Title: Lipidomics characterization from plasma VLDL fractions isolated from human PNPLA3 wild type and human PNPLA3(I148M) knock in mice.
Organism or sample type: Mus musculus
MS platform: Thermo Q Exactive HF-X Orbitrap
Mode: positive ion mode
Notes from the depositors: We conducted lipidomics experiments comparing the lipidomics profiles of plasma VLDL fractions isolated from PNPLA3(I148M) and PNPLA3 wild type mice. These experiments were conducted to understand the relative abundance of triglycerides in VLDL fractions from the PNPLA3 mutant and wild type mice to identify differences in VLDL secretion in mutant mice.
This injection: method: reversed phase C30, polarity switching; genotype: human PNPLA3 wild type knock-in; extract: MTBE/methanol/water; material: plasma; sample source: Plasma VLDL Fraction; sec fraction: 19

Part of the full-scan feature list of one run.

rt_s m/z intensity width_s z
1278 575.5032 2.1e7 7 1
1278 218.6912 1.0e7 6 2
1278 218.9420 6.3e6 6 -
1278 682.6541 5.0e6 344 1
1278 875.8676 4.6e6 5 -
1278 930.8124 4.4e6 6 1
1278 895.7149 3.9e6 8 1
1278 984.8784 3.8e6 311 1
1278 916.8335 3.3e6 7 -
1278 1705.5228 2.4e6 5 1
1278 1736.4942 2.1e6 5 1
1278 224.8479 2.0e6 8 -
1279 785.6701 4.4e6 7 1
1279 657.5928 2.6e6 57 1
1279 997.8538 2.4e6 7 1
1279 250.9877 1.5e6 520 -
1280 848.7704 2.1e8 6 1
1280 926.8164 3.8e7 7 1
1280 919.8059 1.1e7 6 1
1280 551.5031 4.3e6 6 1
1280 349.2946 2.8e6 386 -
1280 648.6276 2.2e6 23 -
1280 212.1939 1.9e6 11 -
1280 212.1876 1.8e6 12 -
1281 853.7257 1.0e7 5 1
1282 932.7765 1.2e6 3 -
1283 689.6930 3.0e6 121 -
1283 913.8050 1.8e6 6 -
1284 976.8332 3.8e6 6 1
1286 886.7865 2.1e6 6 1
1287 862.7866 2.1e7 7 1
1287 723.6607 1.6e6 6 1
1287 867.7423 1.6e6 6 1
1288 950.8180 1.4e7 6 1
1288 799.6507 1.8e6 6 1
1289 836.7710 1.0e7 6 1
1289 914.8181 5.8e6 6 1
1289 931.7724 1.7e6 6 -
1290 707.6066 3.7e6 87 1
1290 617.6343 3.5e6 91 -
